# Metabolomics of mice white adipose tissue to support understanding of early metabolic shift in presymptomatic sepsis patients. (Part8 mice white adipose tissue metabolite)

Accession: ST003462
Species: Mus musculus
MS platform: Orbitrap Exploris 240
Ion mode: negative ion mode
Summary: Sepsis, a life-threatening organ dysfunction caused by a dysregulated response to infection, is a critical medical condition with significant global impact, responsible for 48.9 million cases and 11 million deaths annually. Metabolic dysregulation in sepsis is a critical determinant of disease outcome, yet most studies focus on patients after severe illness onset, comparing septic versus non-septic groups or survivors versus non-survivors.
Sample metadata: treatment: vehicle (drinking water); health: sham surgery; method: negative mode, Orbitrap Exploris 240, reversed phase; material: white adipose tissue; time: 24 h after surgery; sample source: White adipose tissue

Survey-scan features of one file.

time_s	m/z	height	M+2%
317	163.897	4.8e4	-
317	150.876	4.5e4	-
317	101.934	4.4e4	-
317	145.881	3.9e4	-
317	126.874	3.6e4	-
317	500.784	3.6e4	-
317	115.921	3.1e4	-
317	99.926	2.9e4	-
317	142.914	2.9e4	-
317	462.221	7.5e4	-
317	159.897	3.3e4	-
317	177.845	2.8e4	-
318	494.790	8.7e4	-
318	453.786	8.1e4	-
318	476.777	5.2e4	-
318	98.907	4.5e4	-
318	199.887	3.5e4	-
319	656.715	8.1e4	-
319	611.718	3.4e4	-
319	327.831	2.8e4	-
320	242.852	3.8e4	-
321	182.897	1.2e5	-
321	250.884	2.8e4	-
322	203.886	7.2e4	-
322	234.924	5.3e4	-
322	233.861	4.9e4	-
322	201.889	1.2e5	-
322	279.906	6.1e4	-
322	185.875	5.0e4	-
322	211.831	3.3e4	-
323	320.886	8.0e4	-
324	155.897	3.0e4	-
324	152.979	2.8e4	-
325	207.919	6.5e4	-
325	318.798	4.4e4	-
325	187.861	1.5e5	-
325	328.828	7.4e4	-
325	316.801	6.4e4	-
325	554.720	5.2e4	-
325	521.774	5.0e4	-
325	472.834	4.0e4	-
325	349.837	3.8e4	-
325	220.896	2.8e4	-
326	338.859	1.0e5	-
326	258.916	6.7e4	-
326	285.909	4.7e4	-
326	375.843	3.7e4	-
327	172.830	7.2e4	-
327	533.775	5.2e4	-
327	420.841	3.2e4	-
327	157.899	6.0e4	-
327	224.895	5.7e4	-
327	159.916	3.6e4	-
327	305.861	2.9e4	-
328	334.864	5.1e4	-
328	404.846	4.8e4	-
328	203.906	4.8e4	-
328	340.854	4.0e4	-
328	210.867	3.4e4	-
328	247.885	3.1e4	-
329	170.833	1.4e5	-
329	133.907	9.3e4	-
329	192.993	7.8e4	-
329	482.790	7.0e4	-
329	243.890	6.0e4	-
329	337.861	4.3e4	-
329	466.817	3.8e4	-
329	235.858	3.5e4	-
329	340.836	3.3e4	-
329	325.833	3.1e4	-
329	143.865	3.0e4	-
329	197.890	1.1e5	-
329	153.900	9.9e4	-
329	134.988	9.3e4	-
329	253.919	4.5e4	-
329	262.858	3.9e4	-
329	204.897	3.8e4	-
329	136.872	3.2e4	-
330	330.022	1.4e5	-
330	349.868	1.4e5	-
330	431.037	1.3e5	-
330	334.035	9.3e4	-
330	332.964	9.2e4	-
330	609.914	6.3e4	-
330	199.007	4.7e4	-
330	146.935	4.2e4	-
330	324.006	4.0e4	-
330	321.872	3.5e4	-
331	390.150	1.5e5	-
331	229.937	1.5e5	-
331	157.931	1.4e5	-
331	240.109	1.3e5	-
331	316.057	1.1e5	-
331	473.989	9.1e4	-
331	143.952	8.9e4	-
331	309.984	8.8e4	-
331	175.942	7.3e4	-
331	186.934	7.0e4	-
331	334.961	6.9e4	-
331	465.954	6.9e4	-
331	265.023	6.7e4	-
331	493.994	6.3e4	-
331	343.007	6.0e4	-
331	398.163	5.9e4	-
331	290.057	5.1e4	-
331	344.007	5.0e4	-
331	340.008	4.6e4	-
331	141.936	4.4e4	-
331	203.087	4.1e4	-
331	361.071	3.7e4	-
331	201.071	3.6e4	-
331	311.981	3.6e4	-
331	327.011	2.9e4	-
332	277.060	1.4e5	-
332	305.989	1.2e5	-
332	288.091	1.2e5	-
332	460.214	1.2e5	-
332	630.276	1.2e5	-
332	185.947	1.0e5	-
332	591.106	1.0e5	31
332	301.988	9.3e4	-
332	458.152	9.0e4	-
332	306.028	8.6e4	-
332	718.230	8.4e4	-
332	302.080	8.0e4	-
332	449.172	7.7e4	-
332	346.007	7.5e4	-
332	508.009	6.0e4	-
332	189.940	6.0e4	-
332	432.144	4.9e4	-
332	295.999	4.5e4	-
332	191.020	4.3e4	-
332	205.035	4.3e4	-
332	392.146	4.2e4	-
332	324.065	3.9e4	-
332	203.074	3.2e4	-
332	331.030	1.5e5	-
332	287.089	1.5e5	-
332	335.043	1.3e5	-
332	325.014	1.1e5	-
332	262.018	1.1e5	-
332	433.133	1.1e5	-
332	299.919	9.2e4	-
332	272.047	8.3e4	-
332	442.156	7.8e4	-
332	322.998	7.6e4	-
332	113.989	7.4e4	-
332	399.172	7.3e4	-
332	441.166	7.3e4	-
332	316.018	6.0e4	-
332	581.151	5.6e4	-
332	334.097	4.8e4	-
332	737.038	3.8e4	-
332	590.101	3.1e4	-
332	264.015	3.0e4	-
332	474.976	2.9e4	-
333	557.155	1.1e5	-
333	319.994	6.0e4	-
333	511.149	4.9e4	-
333	306.010	4.8e4	-
333	454.027	3.6e4	-
333	448.010	3.5e4	-
333	453.954	3.5e4	-
333	399.017	2.9e4	-
333	375.003	9.9e4	-
333	134.988	9.3e4	-
333	130.875	4.1e4	-
333	531.970	4.0e4	-
333	375.977	3.6e4	-
333	386.005	3.5e4	-
334	310.003	1.6e5	-
334	256.955	1.5e5	-
334	168.836	1.3e5	-
334	164.072	8.4e4	-
334	339.838	8.0e4	-
334	298.966	7.3e4	-
334	299.974	6.8e4	-
334	288.937	4.9e4	-
334	210.950	4.9e4	-
334	265.004	4.6e4	-
334	158.847	3.9e4	-
334	467.933	3.2e4	-
334	341.836	3.1e4	-
334	166.833	3.1e4	-
335	246.965	4.4e4	-
336	197.808	1.3e5	-
336	101.941	1.3e5	-
336	187.873	1.3e5	-
336	119.908	9.7e4	-
336	165.844	9.0e4	-
336	199.899	8.3e4	-
336	91.912	8.1e4	-
336	236.929	7.7e4	-
336	153.913	7.2e4	-
336	125.899	5.3e4	-
336	136.902	4.9e4	-
336	265.890	4.4e4	-
336	210.879	3.6e4	-
336	269.877	3.3e4	-
336	169.907	3.2e4	-
336	255.861	3.0e4	-
336	232.858	2.9e4	-
338	357.089	6.1e4	-
338	408.789	3.2e4	-
338	188.986	4.1e4	-
338	274.960	2.8e4	-
339	308.864	7.6e4	-
339	224.909	2.8e4	-
340	231.871	1.1e5	-
340	319.970	2.9e4	-
341	217.119	7.4e4	-
341	285.909	4.8e4	-
341	611.718	3.9e4	-
341	317.973	3.7e4	-
342	223.902	1.1e5	-
342	283.856	7.8e4	-
342	141.913	4.6e4	-
342	126.874	3.8e4	-
342	176.979	3.0e4	-
342	455.787	2.8e4	-
343	195.811	1.1e5	-
343	223.840	4.4e4	-
343	145.881	4.1e4	-
345	498.785	4.1e4	-
345	237.931	2.8e4	-
347	317.020	1.4e5	-
347	378.945	6.8e4	-
347	329.998	5.0e4	-
347	380.942	4.2e4	-
347	304.996	3.5e4	-
348	88.040	8.3e4	-
348	332.096	8.2e4	-
349	230.874	2.7e4	-
350	257.819	1.0e5	-
350	143.884	5.0e4	-
350	259.816	3.5e4	-
350	179.842	2.8e4	-
350	255.822	1.0e5	-
352	595.358	8.7e4	-
352	453.787	6.8e4	-
352	218.868	3.5e4	-
352	466.793	3.3e4	-
353	494.790	8.6e4	-
353	656.715	6.9e4	-
353	231.135	4.2e4	-
355	263.866	3.5e4	-
357	119.908	1.1e5	-
357	189.870	9.4e4	-
357	134.895	3.5e4	-
357	275.918	3.4e4	-
357	121.905	3.0e4	-
357	99.926	2.9e4	-
357	123.902	1.5e5	-
357	195.913	3.3e4	-
359	213.873	1.0e5	-
359	230.843	8.6e4	-
359	259.130	6.4e4	-
359	199.805	5.8e4	-
359	285.853	5.3e4	-
359	101.934	5.1e4	-
359	173.876	3.1e4	-
360	265.851	9.3e4	-
360	267.848	5.1e4	-
360	216.870	4.0e4	-
360	218.817	3.9e4	-
360	141.868	6.2e4	-
360	185.884	4.5e4	-
361	298.835	5.1e4	-
362	265.877	4.4e4	-
362	185.875	6.1e4	-
364	233.096	1.2e5	-
364	129.056	7.5e4	-
364	119.908	7.8e4	-
364	163.897	4.1e4	-
364	203.844	3.5e4	-
365	157.863	3.7e4	-
366	171.012	1.4e5	-
367	212.002	1.6e5	-
367	228.846	1.1e5	-
367	330.204	8.4e4	-
367	195.855	2.8e4	-
367	229.156	1.2e5	-
367	123.878	1.1e5	-
367	295.882	4.1e4	-
367	336.018	2.8e4	-
368	288.157	1.1e5	-
368	346.162	6.7e4	-
369	134.914	3.1e4	-
369	346.047	3.1e4	-
369	203.082	7.3e4	-
369	340.836	3.8e4	-
369	394.817	3.0e4	-
371	238.858	1.1e5	-
371	199.887	5.3e4	-
371	145.051	3.9e4	-
371	247.885	2.8e4	-
371	189.858	1.5e5	-
371	240.855	7.7e4	-
371	136.872	5.3e4	-
371	155.897	5.3e4	-
371	187.842	3.9e4	-
371	243.033	3.3e4	-
372	172.830	1.1e5	-
372	265.119	1.1e5	-
372	117.056	7.1e4	-
372	299.825	2.9e4	-
373	275.880	6.5e4	-
373	174.829	5.1e4	-
373	134.875	4.6e4	-
373	212.882	4.4e4	-
373	264.957	3.1e4	-
373	143.865	3.9e4	-
374	210.867	6.7e4	-
374	242.852	6.0e4	-
377	303.913	8.0e4	-
378	301.914	1.1e5	-
378	293.885	9.9e4	-
378	311.943	9.7e4	-
378	291.885	5.6e4	-
380	227.879	2.8e4	-
381	165.019	7.7e4	-
381	121.029	3.5e4	-
382	316.801	9.7e4	-
382	275.906	4.7e4	-
383	297.827	6.9e4	-
383	193.839	4.6e4	-
383	339.807	4.2e4	-
383	279.866	3.8e4	-
383	271.835	2.9e4	-
384	262.858	3.0e4	-
384	124.886	2.9e4	-
384	277.877	2.8e4	-
385	240.872	6.9e4	-
385	180.862	2.8e4	-
386	122.894	6.1e4	-
386	279.906	1.1e5	-
386	252.916	8.7e4	-
386	242.888	6.8e4	-
386	159.897	6.7e4	-
386	171.879	5.1e4	-
386	205.883	4.1e4	-
386	281.902	4.1e4	-
386	184.856	4.0e4	-
386	193.857	4.0e4	-
386	121.905	3.5e4	-
386	271.874	3.2e4	-
386	281.863	2.9e4	-
386	220.814	2.8e4	-
386	98.939	2.8e4	-
387	133.907	1.1e5	-
387	226.900	6.1e4	-
387	98.907	4.4e4	-
387	496.790	3.8e4	-
387	93.909	3.0e4	-
388	153.900	1.4e5	-
388	248.904	1.1e5	-
388	327.831	4.4e4	-
388	178.904	3.7e4	-
388	168.875	3.1e4	-
388	157.899	1.1e5	-
388	324.835	4.2e4	-
388	252.830	3.3e4	-
389	213.964	1.2e5	-
389	246.992	9.6e4	-
389	269.975	7.0e4	-
389	325.833	5.0e4	-
389	271.972	3.2e4	-
389	724.703	3.0e4	-
390	305.860	3.0e4	-
390	195.874	8.4e4	-
390	214.880	3.9e4	-
391	271.166	4.5e4	-
392	151.040	8.5e4	-
392	257.049	5.9e4	-
392	317.924	1.3e5	-
392	327.952	1.1e5	-
392	137.024	1.1e5	-
392	307.895	8.7e4	-
394	891.773	8.7e4	-
394	303.926	3.5e4	-
394	191.860	3.3e4	-
394	256.867	3.0e4	-
395	102.934	4.8e4	-
395	191.843	3.7e4	-
395	180.879	2.8e4	-
395	222.985	2.8e4	-
396	203.886	1.2e5	-
396	210.885	6.5e4	-
396	238.937	3.2e4	-
396	525.808	3.0e4	-
396	456.294	7.8e4	-
396	158.908	7.6e4	-
396	243.171	6.8e4	-
396	195.904	3.8e4	-
396	209.923	3.3e4	-
397	224.895	1.5e5	-
397	233.861	1.3e5	-
397	289.934	7.8e4	-
397	102.934	5.3e4	-
397	269.877	4.0e4	-
